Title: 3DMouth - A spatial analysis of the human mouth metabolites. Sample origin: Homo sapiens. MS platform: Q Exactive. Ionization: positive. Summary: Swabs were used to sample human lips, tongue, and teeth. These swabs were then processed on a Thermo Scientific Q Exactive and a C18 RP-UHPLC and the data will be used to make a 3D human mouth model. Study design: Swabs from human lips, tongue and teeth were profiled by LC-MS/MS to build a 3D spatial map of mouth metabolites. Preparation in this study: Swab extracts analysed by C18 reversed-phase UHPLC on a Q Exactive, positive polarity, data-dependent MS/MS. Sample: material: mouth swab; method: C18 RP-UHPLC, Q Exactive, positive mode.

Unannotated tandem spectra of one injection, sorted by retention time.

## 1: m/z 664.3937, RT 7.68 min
vs (50-100%): m/z 103.076
s (15-50%): m/z 147.101 239.095
m (4-15%): m/z 89.060 104.079 115.076 133.086 147.047 159.101 191.073 207.087 221.084 240.095 251.113 664.393
w (0-4%): m/z 87.045 91.058 95.016 117.091 181.071 235.100 263.112

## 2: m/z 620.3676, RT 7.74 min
vs (50-100%): m/z 103.076
s (15-50%): m/z 147.101 239.095
m (4-15%): m/z 89.060 104.079 147.047 159.102 181.071 191.073 207.087 221.084 240.095 251.113 620.367
w (0-4%): m/z 87.044 91.058 95.016 115.076 133.086 148.105 235.099 263.112

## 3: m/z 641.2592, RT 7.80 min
vs (50-100%): m/z 641.262
m (4-15%): m/z 103.076
w (0-4%): m/z 87.044 89.060 91.058 95.016 104.079 133.086 147.047 147.102 149.073 155.070 177.114 219.080 225.043 285.011 301.059 302.060 303.056 304.063 309.277 359.028

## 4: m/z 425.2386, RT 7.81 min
vs (50-100%): m/z 103.076
s (15-50%): m/z 181.071 207.087
m (4-15%): m/z 104.079 147.101 163.060 167.055
w (0-4%): m/z 87.045 89.060 95.017 115.077 117.092 133.086 147.047 149.047 169.035 182.075 195.052 225.046 251.113

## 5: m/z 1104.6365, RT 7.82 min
vs (50-100%): m/z 103.076
s (15-50%): m/z 147.101
m (4-15%): m/z 89.060 104.080 147.047 155.070 181.071 207.086 225.043 251.112 311.097
w (0-4%): m/z 87.045 91.058 95.016 115.076 117.091 133.086 167.058 191.074 227.023 251.062

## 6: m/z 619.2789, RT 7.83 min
vs (50-100%): m/z 103.076 299.061
s (15-50%): m/z 239.095 300.062
m (4-15%): m/z 89.060 91.058 95.016 133.086 147.047 147.101 221.084 281.050 283.029 301.059
w (0-4%): m/z 87.045 104.079 191.073 207.087 240.095 251.113 359.028 447.347

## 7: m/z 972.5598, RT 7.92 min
vs (50-100%): m/z 103.076
s (15-50%): m/z 147.101
m (4-15%): m/z 104.079 147.047 181.071 207.086 225.042 251.112
w (0-4%): m/z 87.045 89.060 95.016 115.075 148.105 155.070 159.101 163.060 167.055 191.073 972.552

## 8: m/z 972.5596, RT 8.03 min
vs (50-100%): m/z 103.076
s (15-50%): m/z 147.101
m (4-15%): m/z 89.060 91.058 104.079 147.047 155.070 207.087 225.043 251.112 311.097
w (0-4%): m/z 87.045 95.016 107.053 133.086 181.071 191.073 226.043 227.021 312.104 371.063 972.558

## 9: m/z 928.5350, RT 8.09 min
vs (50-100%): m/z 103.076
s (15-50%): m/z 147.101
m (4-15%): m/z 89.060 91.058 104.079 147.047 155.072 181.071 207.087 225.043 311.098
w (0-4%): m/z 87.044 95.016 115.076 133.086 191.076 227.022 251.112 312.098

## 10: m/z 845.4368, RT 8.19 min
vs (50-100%): m/z 845.434
s (15-50%): m/z 103.076
m (4-15%): m/z 89.060 147.102 155.070
w (0-4%): m/z 87.045 91.059 95.016 104.080 111.046 117.093 133.086 145.070 147.047 173.081 212.050 217.107 219.080 225.046 285.013 344.981 401.187

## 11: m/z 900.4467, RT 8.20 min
vs (50-100%): m/z 103.076
s (15-50%): m/z 147.101 371.064 372.065
m (4-15%): m/z 89.060 91.058 95.016 104.080 107.054 133.088 147.047 155.070 285.009 359.028 373.063 457.342
w (0-4%): m/z 87.045 117.093 133.069 217.107 282.998 383.063

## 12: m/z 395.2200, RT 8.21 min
vs (50-100%): m/z 173.011 174.992 177.008 189.006 331.178 349.188
s (15-50%): m/z 116.973 116.986 131.000 145.016 158.995 185.011 187.026 191.004 191.024 203.021 313.167 332.181 333.172 350.191 351.184 367.198

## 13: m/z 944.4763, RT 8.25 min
vs (50-100%): m/z 103.076
s (15-50%): m/z 147.101 270.315 371.064 372.065
m (4-15%): m/z 89.060 91.058 95.016 104.080 107.053 133.086 147.047 155.070 200.237 271.319 285.010 359.028 373.063 383.064
w (0-4%): m/z 191.074 225.043 282.995

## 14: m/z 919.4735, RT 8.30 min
vs (50-100%): m/z 919.471
s (15-50%): m/z 103.076
m (4-15%): m/z 89.060 147.101
w (0-4%): m/z 87.045 91.058 95.016 104.079 111.044 117.091 133.086 147.047 155.070 167.056 177.112 191.073 217.107 225.043 285.011 299.062 359.029 447.347

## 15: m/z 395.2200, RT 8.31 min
vs (50-100%): m/z 173.011 174.990 177.008 189.006 331.177 349.188
s (15-50%): m/z 116.972 131.000 145.018 158.995 176.988 187.029 191.004 191.024 195.068 203.021 313.168 332.181 333.173 350.190 351.183 367.198

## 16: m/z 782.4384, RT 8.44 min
vs (50-100%): m/z 103.076
s (15-50%): m/z 147.101 225.043
m (4-15%): m/z 89.060 91.058 104.079 115.076 133.086 147.047 191.073 226.043 227.022 237.079 782.438
w (0-4%): m/z 87.045 95.016 117.091 159.102 249.079 255.090 295.104 313.113

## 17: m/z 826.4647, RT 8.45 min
vs (50-100%): m/z 103.076
s (15-50%): m/z 147.101 225.043
m (4-15%): m/z 87.045 89.060 91.058 104.079 115.076 117.091 133.086 147.047 191.073 226.043 227.022 237.079 826.465
w (0-4%): m/z 95.016 159.102 207.087 249.079 295.104 313.114

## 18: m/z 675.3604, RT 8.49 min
vs (50-100%): m/z 103.076
s (15-50%): m/z 147.101
m (4-15%): m/z 87.044 89.060 91.058 95.016 104.079 133.086 147.047 225.042 237.079 249.079
w (0-4%): m/z 117.091 145.068 191.073 195.050 255.089 299.061 309.279 359.030 419.223 447.348

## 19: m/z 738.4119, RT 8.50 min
vs (50-100%): m/z 103.076
s (15-50%): m/z 147.101 225.043
m (4-15%): m/z 89.060 91.058 104.079 147.047 191.073 226.043 237.079 738.411
w (0-4%): m/z 87.044 115.075 117.091 133.086 159.101 207.087 227.022 249.079 255.089 281.105 313.113

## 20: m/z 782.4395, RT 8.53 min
vs (50-100%): m/z 103.076
s (15-50%): m/z 147.101 225.043
m (4-15%): m/z 89.060 91.058 104.079 133.086 147.047 191.073 226.043 227.022 237.079 782.438
w (0-4%): m/z 87.045 95.016 115.075 117.091 159.102 249.079 255.090 295.103 313.113

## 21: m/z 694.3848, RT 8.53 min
vs (50-100%): m/z 103.076
s (15-50%): m/z 147.101 225.043
m (4-15%): m/z 89.060 91.058 104.079 147.047 207.086 226.043 237.079 255.089 694.385
w (0-4%): m/z 87.045 115.076 133.086 159.101 181.071 191.073 227.022 249.079 251.113 281.105

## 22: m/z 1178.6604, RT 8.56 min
vs (50-100%): m/z 103.076
s (15-50%): m/z 147.101
m (4-15%): m/z 89.060 104.079 147.047 181.071 207.086 237.079 299.061
w (0-4%): m/z 87.045 95.016 115.076 117.091 133.086 159.102 167.055 191.073 225.043 251.113 325.083

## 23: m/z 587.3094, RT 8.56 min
vs (50-100%): m/z 103.076
s (15-50%): m/z 147.101 237.083
m (4-15%): m/z 89.060 91.058 95.016 104.080 133.086 147.047 223.063 225.043 238.080 249.079 255.089 309.279
w (0-4%): m/z 87.045 115.076 191.076 195.051 281.105 299.062 359.027

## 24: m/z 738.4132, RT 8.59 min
vs (50-100%): m/z 103.076
s (15-50%): m/z 147.101 225.043
m (4-15%): m/z 89.060 91.058 95.016 104.079 133.086 147.047 191.073 226.043 237.079 738.412
w (0-4%): m/z 87.045 115.076 117.091 159.101 227.022 249.079 255.090 313.114 356.070

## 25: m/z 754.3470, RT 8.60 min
vs (50-100%): m/z 103.076 355.070
s (15-50%): m/z 91.058 147.101 285.009 356.070 373.080
m (4-15%): m/z 89.060 133.086 268.978 286.009 303.020 309.278 357.068 374.080
w (0-4%): m/z 104.079 147.047 287.008 304.020 310.282 375.078 754.351

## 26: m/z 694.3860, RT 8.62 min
vs (50-100%): m/z 103.076
s (15-50%): m/z 147.101 225.043
m (4-15%): m/z 89.060 91.058 104.079 147.047 207.087 226.043 237.079 251.112 255.089 694.385
w (0-4%): m/z 87.044 115.075 159.101 181.071 191.073 195.050 227.022 249.079 281.105

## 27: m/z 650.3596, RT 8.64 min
vs (50-100%): m/z 103.076
s (15-50%): m/z 147.101 225.043
m (4-15%): m/z 104.079 207.087 226.043 237.079 251.112 255.090 281.105
w (0-4%): m/z 89.060 91.058 115.076 133.086 147.047 159.101 181.071 191.073 227.021 238.080 249.079 650.360

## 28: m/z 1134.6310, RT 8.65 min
vs (50-100%): m/z 103.076
s (15-50%): m/z 147.101
m (4-15%): m/z 104.079 147.047 181.071 207.086 225.042 237.079 299.061
w (0-4%): m/z 87.045 89.060 95.016 115.076 117.091 159.101 167.055 191.076 251.112 255.090 300.062 325.077

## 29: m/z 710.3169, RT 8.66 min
vs (50-100%): m/z 103.076 309.278 355.069
s (15-50%): m/z 91.058 147.101 285.009 356.070 373.080
m (4-15%): m/z 89.060 133.086 268.978 286.009 303.020 310.282 357.068 374.081
w (0-4%): m/z 95.016 104.079 147.047 177.094 287.007 710.324

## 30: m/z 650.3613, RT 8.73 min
vs (50-100%): m/z 103.076
s (15-50%): m/z 147.101 225.043
m (4-15%): m/z 89.060 91.058 104.080 133.086 147.047 207.087 226.043 237.079 255.089 281.105 285.009 309.278 310.281
w (0-4%): m/z 95.016 181.071 227.025 251.112 355.069 356.071

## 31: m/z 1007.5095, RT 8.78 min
vs (50-100%): m/z 1007.506
s (15-50%): m/z 103.076
m (4-15%): m/z 147.101
w (0-4%): m/z 87.045 89.060 91.058 95.017 104.080 117.092 133.088 145.070 147.047 148.107 155.070 225.046 299.067

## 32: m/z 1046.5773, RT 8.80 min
vs (50-100%): m/z 103.076
s (15-50%): m/z 147.101
m (4-15%): m/z 89.060 104.079 147.047 181.071 237.079 299.061
w (0-4%): m/z 87.044 91.058 95.016 133.086 167.055 191.073 207.086 225.043 251.112 300.062 385.116

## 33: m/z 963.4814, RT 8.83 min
vs (50-100%): m/z 963.480
s (15-50%): m/z 103.076
m (4-15%): m/z 147.101
w (0-4%): m/z 87.045 89.060 91.059 95.016 104.079 117.093 133.086 147.049 148.107 155.070 159.103 167.058 173.083 181.073 225.042 285.014 299.066 344.984 359.033

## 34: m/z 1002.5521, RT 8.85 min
vs (50-100%): m/z 103.076
s (15-50%): m/z 147.101
m (4-15%): m/z 89.060 104.079 181.071 237.079 299.061
w (0-4%): m/z 87.044 95.016 133.086 147.047 167.055 207.087 225.042 251.113 300.062 385.117

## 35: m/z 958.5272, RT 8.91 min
vs (50-100%): m/z 103.076
s (15-50%): m/z 147.101
m (4-15%): m/z 104.079 147.047 181.071 207.087 237.079 299.061
w (0-4%): m/z 87.045 89.060 95.016 115.075 167.055 191.073 225.043 251.113 255.090 300.062 385.116

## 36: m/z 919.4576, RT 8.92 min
vs (50-100%): m/z 919.454
s (15-50%): m/z 103.076
m (4-15%): m/z 89.060 147.101
w (0-4%): m/z 87.045 91.058 95.016 104.079 117.091 133.086 147.047 148.105 155.070 191.074 225.043 285.010 299.063 344.976 359.029

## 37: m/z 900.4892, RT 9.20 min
vs (50-100%): m/z 103.076
s (15-50%): m/z 147.101 299.061
m (4-15%): m/z 87.045 89.060 104.079 117.091 133.086 147.047 167.055 225.043 300.062
w (0-4%): m/z 91.058 95.016 115.076 149.045 159.101 191.073 237.079 369.121 447.346 900.482

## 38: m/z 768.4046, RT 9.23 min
vs (50-100%): m/z 103.076
s (15-50%): m/z 147.101
m (4-15%): m/z 89.060 104.079 147.047 167.055 225.043 237.079 299.061
w (0-4%): m/z 87.045 91.058 95.016 115.075 133.086 149.045 159.101 191.073 207.087 251.112 300.062 311.097 768.403

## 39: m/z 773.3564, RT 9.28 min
vs (50-100%): m/z 773.360
s (15-50%): m/z 103.076
m (4-15%): m/z 147.101
w (0-4%): m/z 87.044 89.060 91.058 95.016 104.079 117.091 133.086 145.068 147.047 165.058 167.055 189.094 191.073 195.050 225.043 285.009 299.061 355.068 491.283

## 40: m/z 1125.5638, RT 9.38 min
vs (50-100%): m/z 1125.552
s (15-50%): m/z 103.076
m (4-15%): m/z 147.101 255.232
w (0-4%): m/z 87.045 89.060 91.059 95.016 104.080 117.092 133.088 147.049 167.057 225.046 309.278 359.034

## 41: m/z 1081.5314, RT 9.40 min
vs (50-100%): m/z 1081.525
s (15-50%): m/z 103.076
m (4-15%): m/z 147.101 255.232
w (0-4%): m/z 87.045 89.060 91.059 95.016 104.080 133.086 147.049 148.107 155.072 225.043 285.013 299.066 309.279

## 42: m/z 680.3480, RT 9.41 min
vs (50-100%): m/z 103.076
s (15-50%): m/z 147.101
m (4-15%): m/z 89.060 91.058 95.017 104.080 133.086 147.047 167.055 207.087 225.043 237.083 299.062 311.098
w (0-4%): m/z 87.045 145.070 191.076 255.090 407.230 447.355 451.253 680.353

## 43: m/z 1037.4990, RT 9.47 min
vs (50-100%): m/z 103.076 1037.499
m (4-15%): m/z 89.060 147.101
w (0-4%): m/z 87.044 91.058 95.016 104.079 117.091 133.086 147.047 148.105 167.056 191.074 225.043 299.062 359.028

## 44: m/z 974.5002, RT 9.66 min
vs (50-100%): m/z 103.076
s (15-50%): m/z 147.101 239.095
m (4-15%): m/z 87.045 89.060 91.058 95.016 104.079 115.076 133.086 147.047 167.055 225.043 299.061 974.502
w (0-4%): m/z 117.091 159.102 191.073 221.088 237.079 240.095 285.009

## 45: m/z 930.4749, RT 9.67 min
vs (50-100%): m/z 103.076
s (15-50%): m/z 147.101 239.095
m (4-15%): m/z 87.045 89.060 91.058 95.016 104.079 133.086 147.047 167.055 191.073 225.043 299.061 930.476
w (0-4%): m/z 115.076 117.091 159.101 195.050 237.079 240.095 285.009

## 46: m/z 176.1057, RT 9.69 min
vs (50-100%): m/z 134.071 135.079 176.106
s (15-50%): m/z 82.053 95.061
m (4-15%): m/z 83.061 93.045 94.053 97.076 108.056 108.068 109.077 110.072 120.056 122.071 136.074 136.086 137.082 149.082 153.090 161.082
w (0-4%): m/z 107.061

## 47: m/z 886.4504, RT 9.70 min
vs (50-100%): m/z 103.076
s (15-50%): m/z 147.101
m (4-15%): m/z 89.060 91.058 95.016 104.079 147.047 167.055 225.043 239.095 299.061
w (0-4%): m/z 87.045 115.075 117.091 133.086 159.102 191.073 195.050 237.079 240.096 285.009 886.448

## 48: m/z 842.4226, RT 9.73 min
vs (50-100%): m/z 103.076
s (15-50%): m/z 147.101
m (4-15%): m/z 89.060 91.058 104.079 147.047 167.055 225.043 237.079 239.095 299.061
w (0-4%): m/z 87.045 95.016 115.075 133.086 159.102 191.073 207.086 240.096 300.062 311.097 842.424

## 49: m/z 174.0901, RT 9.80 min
vs (50-100%): m/z 134.071 135.079 174.090
s (15-50%): m/z 82.053 92.037 93.045 95.061 128.143 133.064
m (4-15%): m/z 83.061 94.053 106.053 107.061 108.068 111.056 120.056 132.056 136.074 147.067 147.079 148.087 161.082

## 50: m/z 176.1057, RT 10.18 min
vs (50-100%): m/z 134.071 135.079 176.106
s (15-50%): m/z 82.053 95.061
m (4-15%): m/z 83.061 93.045 94.053 108.069 110.072 120.056 122.071 136.074 136.086 137.082 149.082 153.089 161.082
w (0-4%): m/z 97.076 109.040 109.077 148.087

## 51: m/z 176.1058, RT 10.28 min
vs (50-100%): m/z 134.071 135.079 176.106
s (15-50%): m/z 82.053 95.061
m (4-15%): m/z 83.061 93.045 94.053 97.076 108.069 109.077 110.071 120.056 122.071 136.074 136.086 137.082 149.082 153.089 161.082
w (0-4%): m/z 108.056 148.087

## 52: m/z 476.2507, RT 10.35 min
vs (50-100%): m/z 155.070 200.237 433.207
s (15-50%): m/z 201.241 217.108 434.218
m (4-15%): m/z 111.045 156.075 173.083 389.185
w (0-4%): m/z 85.077 98.985 213.025 277.320 300.203 410.036

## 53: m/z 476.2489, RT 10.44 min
vs (50-100%): m/z 155.070 200.237 433.207
s (15-50%): m/z 173.083 201.241 217.110 434.209
m (4-15%): m/z 111.045 129.056 389.187
w (0-4%): m/z 81.093 83.050 85.077 85.102 116.144 137.133

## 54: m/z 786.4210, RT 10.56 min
vs (50-100%): m/z 103.076
s (15-50%): m/z 147.101
m (4-15%): m/z 87.045 89.060 91.058 95.016 104.079 133.086 147.047 225.043 299.062
w (0-4%): m/z 117.093 145.070 167.055 177.114 189.097 191.076 195.054 227.026 359.036 419.003 447.355

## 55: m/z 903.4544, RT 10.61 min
vs (50-100%): m/z 103.076
s (15-50%): m/z 147.102
m (4-15%): m/z 89.060 91.058 95.016 104.079 133.086 147.047 225.046 299.061
w (0-4%): m/z 87.045 117.092 145.069 167.058 285.014 447.356

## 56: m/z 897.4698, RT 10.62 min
vs (50-100%): m/z 103.076
s (15-50%): m/z 147.101 309.278
m (4-15%): m/z 89.060 91.058 95.017 104.079 133.086 147.047 225.043
w (0-4%): m/z 87.045 117.093 167.058 189.096 195.053 227.025 285.012 299.066 359.036 447.355

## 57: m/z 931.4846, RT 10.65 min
vs (50-100%): m/z 103.076
s (15-50%): m/z 147.101
m (4-15%): m/z 89.060 91.059 95.017 104.080 133.088 147.047 225.043 270.315 299.066
w (0-4%): m/z 87.045 167.058 285.013 447.354

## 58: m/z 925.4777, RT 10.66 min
vs (50-100%): m/z 103.076
s (15-50%): m/z 147.102
m (4-15%): m/z 89.060 91.058 95.016 104.080 133.088 147.047 225.043 299.062
w (0-4%): m/z 87.045 117.091 148.107 167.055 195.053 285.014 300.067 359.029 447.354

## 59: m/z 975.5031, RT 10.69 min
vs (50-100%): m/z 103.076
s (15-50%): m/z 147.101
m (4-15%): m/z 87.045 89.060 91.059 95.017 104.080 133.086 147.047 225.047 299.066
w (0-4%): m/z 167.057 227.024

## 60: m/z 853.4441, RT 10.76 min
vs (50-100%): m/z 103.076
s (15-50%): m/z 147.102
m (4-15%): m/z 89.060 91.059 95.017 104.080 133.088 147.049 225.047 299.066 309.284
w (0-4%): m/z 87.045 167.056 195.052 270.318 363.202 407.229 495.285

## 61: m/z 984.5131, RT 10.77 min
vs (50-100%): m/z 103.076
s (15-50%): m/z 147.102
m (4-15%): m/z 89.061 95.017 104.080 133.087
w (0-4%): m/z 87.045 147.048 225.044 299.066 363.205 447.354

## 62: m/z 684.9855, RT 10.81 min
vs (50-100%): m/z 270.315
s (15-50%): m/z 255.232 271.319 309.279
m (4-15%): m/z 90.977 103.076 226.951 256.236 310.282 684.979
w (0-4%): m/z 95.087 158.966 270.274 283.267 346.792

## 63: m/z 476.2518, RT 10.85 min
vs (50-100%): m/z 200.237
s (15-50%): m/z 90.977 155.072 201.240 433.207
m (4-15%): m/z 173.083 217.109
w (0-4%): m/z 83.051 116.145 130.160 151.807 156.076 277.105 389.188 474.325
